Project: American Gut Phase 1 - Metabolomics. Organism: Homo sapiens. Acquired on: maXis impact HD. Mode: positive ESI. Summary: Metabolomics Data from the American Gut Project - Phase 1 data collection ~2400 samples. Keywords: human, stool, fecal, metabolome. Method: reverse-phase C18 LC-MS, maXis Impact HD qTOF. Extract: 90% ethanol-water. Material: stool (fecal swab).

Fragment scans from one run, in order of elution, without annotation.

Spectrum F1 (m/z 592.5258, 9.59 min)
93.074 (4), 133.095 (8), 137.134 (5), 157.124 (6), 165.092 (8), 170.032 (6), 199.137 (4), 228.136 (6), 310.318 (11), 311.312 (7), 329.009 (6), 348.287 (6), 354.248 (5), 366.276 (5), 415.219 (5), 429.287 (5), 429.386 (8), 467.213 (5), 529.311 (5), 531.438 (4), 555.446 (9), 556.424 (9), 557.216 (6), 587.728 (6), 589.392 (7), 589.481 (6), 589.908 (5), 592.526 (100)

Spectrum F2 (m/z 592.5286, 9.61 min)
80.948 (4), 116.054 (6), 124.007 (6), 132.984 (5), 145.101 (7), 150.136 (5), 161.100 (6), 165.089 (6), 165.164 (9), 200.145 (5), 212.039 (6), 257.100 (5), 291.178 (5), 339.044 (5), 339.346 (6), 355.191 (5), 479.328 (5), 492.879 (6), 528.323 (6), 545.409 (6), 555.438 (7), 589.371 (14), 589.429 (15), 590.384 (4), 590.448 (13), 590.499 (11), 590.906 (6), 592.531 (100)

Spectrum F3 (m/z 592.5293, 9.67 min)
89.059 (2), 123.045 (2), 125.133 (2), 163.102 (2), 165.092 (5), 166.086 (2), 243.116 (2), 297.223 (3), 300.016 (2), 326.128 (2), 352.261 (3), 354.144 (2), 371.322 (2), 391.356 (2), 458.242 (2), 462.136 (2), 465.671 (2), 509.015 (2), 510.532 (2), 527.399 (2), 567.211 (2), 589.409 (4), 589.561 (2), 590.373 (2), 590.428 (5), 590.497 (2), 590.992 (3), 592.530 (100)

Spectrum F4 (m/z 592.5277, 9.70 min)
97.107 (4), 101.043 (5), 135.117 (4), 165.089 (7), 196.143 (4), 210.114 (3), 263.158 (3), 277.218 (4), 296.146 (4), 310.307 (6), 312.296 (5), 327.330 (3), 333.283 (2), 335.214 (3), 348.258 (3), 353.255 (3), 356.067 (2), 517.369 (4), 523.431 (3), 532.441 (6), 535.532 (3), 559.368 (3), 571.456 (3), 589.354 (3), 589.417 (9), 590.459 (12), 590.521 (5), 592.528 (100)

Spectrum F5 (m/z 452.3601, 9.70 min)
85.035 (26), 135.003 (23), 173.021 (17), 187.038 (100), 188.045 (33), 189.036 (13), 202.917 (24), 217.115 (19), 267.175 (20), 268.077 (13), 283.207 (23), 331.190 (20), 339.143 (18), 340.065 (19), 397.388 (23), 411.355 (14), 436.363 (12), 449.407 (14), 450.200 (26), 450.384 (16), 452.364 (30)

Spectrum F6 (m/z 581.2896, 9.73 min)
107.072 (12), 131.068 (9), 144.102 (9), 202.163 (9), 207.172 (7), 237.146 (10), 257.018 (11), 267.208 (9), 276.220 (8), 280.286 (7), 312.332 (10), 316.989 (7), 331.726 (7), 451.357 (10), 452.365 (100), 452.414 (15), 453.367 (34), 453.530 (8), 454.368 (9), 513.201 (7), 522.278 (8), 529.488 (8), 544.485 (8), 552.339 (8), 578.408 (14), 578.916 (14), 579.507 (9), 581.284 (42)

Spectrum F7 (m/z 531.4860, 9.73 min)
101.072 (12), 120.084 (5), 165.088 (5), 190.903 (5), 205.123 (5), 226.954 (3), 242.285 (3), 278.179 (5), 296.314 (4), 347.220 (6), 353.796 (4), 381.798 (5), 391.384 (5), 430.379 (3), 445.273 (5), 464.769 (5), 485.296 (4), 513.452 (3), 528.466 (4), 529.342 (11), 529.380 (5), 529.406 (7), 531.487 (100)

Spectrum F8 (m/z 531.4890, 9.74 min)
121.060 (6), 147.124 (3), 158.967 (4), 159.061 (5), 181.016 (6), 190.903 (5), 199.113 (4), 201.166 (4), 210.098 (4), 255.134 (5), 272.983 (3), 312.150 (7), 385.169 (3), 485.344 (4), 493.539 (4), 510.497 (4), 514.455 (4), 515.273 (4), 528.403 (4), 529.032 (5), 529.104 (3), 529.305 (4), 529.369 (6), 529.421 (6), 531.484 (100)

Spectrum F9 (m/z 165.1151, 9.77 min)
75.887 (5), 83.067 (7), 123.096 (9), 124.055 (6), 124.089 (95), 125.074 (7), 137.103 (4), 147.094 (11), 148.087 (24), 165.114 (100)

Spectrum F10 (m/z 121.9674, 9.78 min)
121.967 (100), 122.075 (31), 122.094 (51)

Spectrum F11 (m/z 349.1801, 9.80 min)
207.085 (5), 294.020 (4), 307.307 (4), 347.167 (11), 347.211 (4), 347.392 (4), 349.184 (100)

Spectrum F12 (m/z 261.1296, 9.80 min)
104.014 (4), 124.093 (6), 144.084 (6), 150.098 (6), 156.167 (9), 169.010 (7), 176.016 (5), 183.094 (5), 190.081 (4), 202.104 (4), 205.101 (5), 259.241 (9), 261.131 (100)

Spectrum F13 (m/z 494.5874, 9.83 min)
98.984 (65), 158.967 (98), 165.091 (55), 187.031 (53), 208.116 (50), 242.289 (85), 258.007 (60), 268.169 (100), 277.104 (58), 283.934 (98), 326.000 (78), 414.985 (75), 439.283 (55), 440.287 (45), 453.314 (78), 454.338 (80), 457.343 (95), 489.696 (53), 489.813 (45), 491.415 (63), 491.457 (53), 492.451 (65)

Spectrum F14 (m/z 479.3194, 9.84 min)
98.988 (10), 116.996 (8), 124.937 (9), 142.940 (4), 151.073 (4), 155.011 (5), 165.084 (6), 174.026 (6), 206.893 (4), 219.122 (6), 221.015 (10), 227.192 (6), 311.125 (4), 321.329 (4), 327.978 (5), 332.958 (4), 337.024 (5), 353.143 (5), 356.098 (5), 380.185 (5), 431.347 (11), 435.356 (5), 439.318 (4), 476.243 (5), 476.427 (10), 477.397 (4), 477.444 (7), 479.323 (100)

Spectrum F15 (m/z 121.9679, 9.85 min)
121.966 (100), 122.068 (22), 122.099 (10)

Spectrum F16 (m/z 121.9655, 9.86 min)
96.084 (16), 121.968 (100)

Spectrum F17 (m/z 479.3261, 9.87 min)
98.986 (20), 116.998 (4), 117.092 (4), 146.097 (5), 158.095 (5), 161.014 (5), 164.082 (5), 167.078 (6), 188.118 (4), 226.955 (10), 235.070 (5), 240.972 (7), 267.174 (6), 311.133 (6), 311.275 (6), 420.177 (4), 430.223 (5), 431.341 (4), 453.360 (4), 463.410 (5), 476.307 (7), 477.325 (4), 477.426 (9), 479.322 (100)

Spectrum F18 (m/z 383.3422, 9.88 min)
101.072 (7), 121.104 (4), 168.040 (13), 187.125 (26), 189.127 (5), 190.027 (6), 196.114 (7), 199.126 (6), 201.132 (4), 203.062 (6), 213.139 (17), 215.159 (9), 323.201 (5), 346.845 (9), 368.318 (6), 381.224 (7), 383.342 (100)

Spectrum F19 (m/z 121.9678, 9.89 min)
121.931 (17), 121.968 (100), 122.074 (39), 122.159 (15)

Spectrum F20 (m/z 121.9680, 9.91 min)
95.062 (8), 96.089 (6), 108.932 (6), 121.969 (100)

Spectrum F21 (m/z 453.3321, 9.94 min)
81.073 (12), 165.094 (5), 165.169 (5), 173.109 (5), 187.038 (60), 188.042 (7), 198.018 (8), 255.980 (8), 267.177 (7), 292.076 (9), 306.088 (6), 324.284 (6), 345.189 (7), 393.216 (5), 395.366 (6), 397.783 (4), 412.978 (6), 413.379 (4), 435.366 (6), 450.743 (7), 451.179 (8), 451.238 (10), 451.361 (9), 453.335 (100)

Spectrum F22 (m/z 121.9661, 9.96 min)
120.049 (13), 121.967 (100)

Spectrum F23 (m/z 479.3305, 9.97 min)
90.982 (9), 98.986 (5), 124.939 (14), 128.989 (5), 151.072 (7), 165.058 (7), 193.086 (6), 251.037 (7), 264.163 (4), 311.261 (7), 312.145 (6), 326.169 (7), 330.155 (7), 431.348 (7), 435.273 (8), 435.361 (6), 436.975 (5), 444.338 (6), 477.312 (10), 477.482 (7), 479.324 (100)

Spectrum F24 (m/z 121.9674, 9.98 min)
83.071 (24), 121.968 (100)

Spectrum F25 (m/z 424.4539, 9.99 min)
90.976 (5), 114.136 (10), 145.139 (10), 146.984 (9), 149.098 (7), 165.094 (6), 166.087 (7), 215.163 (6), 223.122 (6), 243.128 (6), 271.107 (10), 312.330 (7), 379.245 (6), 408.376 (5), 421.206 (6), 422.284 (9), 424.450 (100)

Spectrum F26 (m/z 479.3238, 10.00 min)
80.950 (5), 98.984 (11), 124.939 (13), 151.079 (5), 193.088 (7), 195.006 (4), 202.972 (6), 226.953 (10), 228.991 (7), 277.179 (6), 278.835 (5), 311.134 (24), 335.977 (5), 345.238 (6), 409.026 (5), 412.337 (10), 412.970 (5), 435.960 (4), 445.362 (4), 459.266 (4), 460.801 (5), 479.326 (100)

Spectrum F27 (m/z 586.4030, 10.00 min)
90.978 (12), 145.104 (10), 167.103 (11), 177.116 (11), 199.163 (12), 218.914 (9), 240.889 (9), 250.968 (10), 263.277 (9), 280.304 (12), 283.262 (14), 286.988 (14), 296.294 (9), 298.315 (11), 334.253 (12), 357.283 (15), 373.718 (15), 507.173 (9), 515.331 (10), 567.365 (11), 582.364 (16), 583.363 (40), 583.464 (16), 583.884 (23), 584.519 (9), 584.565 (56), 584.884 (9), 586.403 (100)

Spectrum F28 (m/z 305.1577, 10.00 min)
87.976 (2), 91.056 (4), 92.058 (3), 101.073 (2), 104.007 (3), 158.962 (3), 168.037 (2), 169.032 (6), 190.022 (8), 212.236 (4), 213.236 (2), 245.137 (3), 247.976 (3), 259.002 (3), 263.136 (3), 265.051 (3), 302.298 (2), 303.142 (7), 305.157 (100)

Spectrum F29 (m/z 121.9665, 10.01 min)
82.066 (38), 121.964 (100)

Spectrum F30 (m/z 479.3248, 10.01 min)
95.019 (4), 98.986 (13), 124.070 (5), 124.937 (4), 144.049 (3), 147.080 (6), 169.039 (4), 171.074 (4), 172.983 (5), 194.115 (3), 197.082 (3), 235.057 (4), 272.975 (7), 275.135 (5), 311.138 (8), 311.173 (3), 323.219 (3), 394.969 (5), 398.068 (3), 409.241 (3), 409.995 (3), 413.082 (6), 431.353 (8), 432.343 (3), 435.234 (5), 435.325 (3), 477.293 (9), 479.326 (100)

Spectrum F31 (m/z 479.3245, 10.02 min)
80.950 (4), 98.985 (5), 124.936 (4), 139.041 (3), 158.967 (5), 172.116 (3), 204.989 (2), 211.043 (2), 227.206 (2), 251.198 (2), 275.154 (3), 277.249 (3), 286.975 (3), 292.198 (3), 311.140 (3), 340.360 (2), 359.219 (2), 410.983 (2), 430.896 (2), 431.348 (5), 432.351 (2), 434.292 (2), 435.072 (2), 461.179 (2), 476.393 (2), 476.913 (2), 477.322 (6), 479.326 (100)

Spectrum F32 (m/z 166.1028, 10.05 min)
83.060 (4), 84.047 (3), 95.060 (2), 108.053 (1), 122.069 (3), 123.096 (2), 124.089 (100), 125.075 (6), 148.091 (4), 149.067 (2), 149.084 (3), 151.072 (2), 162.939 (2), 166.099 (80)

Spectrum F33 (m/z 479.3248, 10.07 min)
82.945 (2), 98.988 (6), 99.113 (4), 106.950 (4), 124.938 (9), 125.095 (3), 171.923 (4), 177.063 (2), 209.091 (3), 219.138 (4), 227.202 (5), 255.943 (3), 267.168 (2), 272.976 (3), 311.139 (6), 312.141 (2), 345.237 (3), 401.395 (5), 431.358 (3), 433.158 (3), 438.974 (3), 475.338 (3), 476.008 (2), 476.438 (2), 477.287 (3), 477.431 (5), 479.324 (100)

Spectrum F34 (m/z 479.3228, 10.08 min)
98.987 (8), 124.084 (2), 124.938 (8), 137.062 (2), 142.948 (3), 147.015 (4), 158.960 (3), 167.072 (2), 170.031 (2), 212.098 (2), 256.124 (2), 259.002 (2), 267.173 (2), 311.133 (3), 314.952 (2), 317.131 (2), 340.163 (2), 345.229 (2), 387.253 (2), 410.983 (2), 414.950 (2), 435.365 (2), 464.288 (3), 477.220 (3), 477.308 (2), 477.447 (2), 479.324 (100)

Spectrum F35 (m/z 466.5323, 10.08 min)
138.983 (9), 143.933 (12), 164.083 (7), 170.034 (12), 226.950 (12), 233.024 (12), 240.156 (5), 242.283 (7), 266.186 (10), 269.222 (5), 281.700 (6), 282.048 (9), 323.354 (6), 330.170 (5), 347.128 (7), 351.340 (5), 397.022 (7), 408.203 (5), 412.012 (6), 423.030 (6), 447.463 (8), 456.528 (10), 463.493 (6), 464.263 (6), 466.537 (100)

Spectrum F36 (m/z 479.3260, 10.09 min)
98.984 (8), 105.009 (4), 124.940 (3), 132.987 (3), 138.136 (4), 156.989 (3), 158.965 (4), 160.966 (4), 174.999 (3), 226.947 (3), 268.177 (4), 282.075 (5), 309.179 (4), 311.137 (7), 313.143 (5), 350.061 (7), 350.284 (3), 361.209 (3), 415.050 (2), 418.996 (3), 426.269 (2), 431.343 (3), 433.370 (3), 476.413 (4), 477.391 (8), 479.325 (100)

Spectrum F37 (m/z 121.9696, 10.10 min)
121.969 (100), 122.099 (36)

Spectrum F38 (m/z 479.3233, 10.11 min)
98.987 (3), 101.073 (2), 102.096 (2), 106.964 (2), 132.989 (2), 168.034 (2), 175.040 (2), 210.072 (2), 212.074 (1), 227.213 (2), 242.054 (2), 243.935 (2), 244.029 (2), 258.904 (2), 268.171 (2), 288.931 (1), 311.127 (2), 311.299 (1), 312.137 (4), 350.160 (2), 405.701 (2), 409.966 (2), 431.350 (2), 435.011 (2), 435.349 (3), 444.222 (3), 477.450 (1), 479.325 (100)

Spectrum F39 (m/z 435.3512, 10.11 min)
77.902 (4), 80.975 (4), 93.912 (5), 98.987 (100), 116.996 (3), 147.022 (8), 152.008 (3), 162.999 (6), 205.084 (3), 211.043 (4), 226.111 (4), 230.983 (4), 233.024 (6), 233.077 (3), 254.284 (3), 301.099 (4), 335.288 (3), 377.265 (3), 389.854 (4), 433.314 (5)

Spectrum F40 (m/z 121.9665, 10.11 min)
121.968 (100), 122.071 (26), 122.098 (17)

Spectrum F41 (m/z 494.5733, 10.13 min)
84.088 (4), 90.985 (6), 147.016 (3), 158.964 (8), 175.142 (4), 187.038 (14), 205.050 (2), 211.042 (3), 217.021 (3), 240.981 (4), 250.094 (5), 262.805 (3), 270.328 (3), 271.003 (5), 280.917 (4), 323.873 (3), 356.078 (3), 362.293 (4), 410.994 (4), 445.983 (3), 449.376 (3), 453.330 (19), 455.186 (3), 465.396 (4), 488.816 (3), 491.309 (4), 491.549 (5), 494.566 (100)

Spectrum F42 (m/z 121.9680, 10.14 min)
95.058 (5), 103.957 (6), 105.069 (5), 121.968 (100)

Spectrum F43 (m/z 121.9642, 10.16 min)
121.966 (100), 122.072 (41), 122.101 (17)

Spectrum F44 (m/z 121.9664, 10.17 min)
121.064 (14), 121.968 (100), 122.058 (10), 122.072 (34), 122.095 (29)

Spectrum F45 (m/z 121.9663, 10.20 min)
114.076 (22), 121.968 (100)

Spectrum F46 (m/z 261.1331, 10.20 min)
90.979 (10), 164.109 (4), 190.066 (5), 206.113 (4), 217.090 (5), 261.134 (100)

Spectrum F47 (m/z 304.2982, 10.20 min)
87.979 (23), 91.056 (56), 105.004 (35), 147.017 (23), 166.117 (16), 168.041 (100), 190.026 (35), 193.021 (20), 258.006 (51), 302.303 (32)

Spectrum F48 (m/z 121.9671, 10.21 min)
121.967 (100), 122.078 (3), 122.096 (6)

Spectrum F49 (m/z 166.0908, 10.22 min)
83.062 (9), 84.051 (6), 94.068 (3), 121.077 (3), 123.092 (9), 124.089 (100), 125.073 (21), 125.096 (3), 126.069 (3), 127.088 (3), 137.108 (2), 138.067 (3), 148.085 (6), 149.099 (4)

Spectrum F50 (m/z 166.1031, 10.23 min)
84.044 (3), 84.066 (3), 85.042 (2), 124.089 (55), 125.071 (5), 125.094 (5), 126.077 (3), 148.091 (7), 149.074 (7), 150.068 (2), 166.099 (100)

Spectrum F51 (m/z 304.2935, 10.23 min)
91.056 (100), 145.983 (55), 147.013 (92), 168.039 (65), 184.086 (33), 188.068 (31), 190.016 (88), 191.017 (45), 211.984 (55), 212.235 (73), 237.296 (63), 240.010 (33), 246.094 (47), 264.149 (43), 302.273 (43)
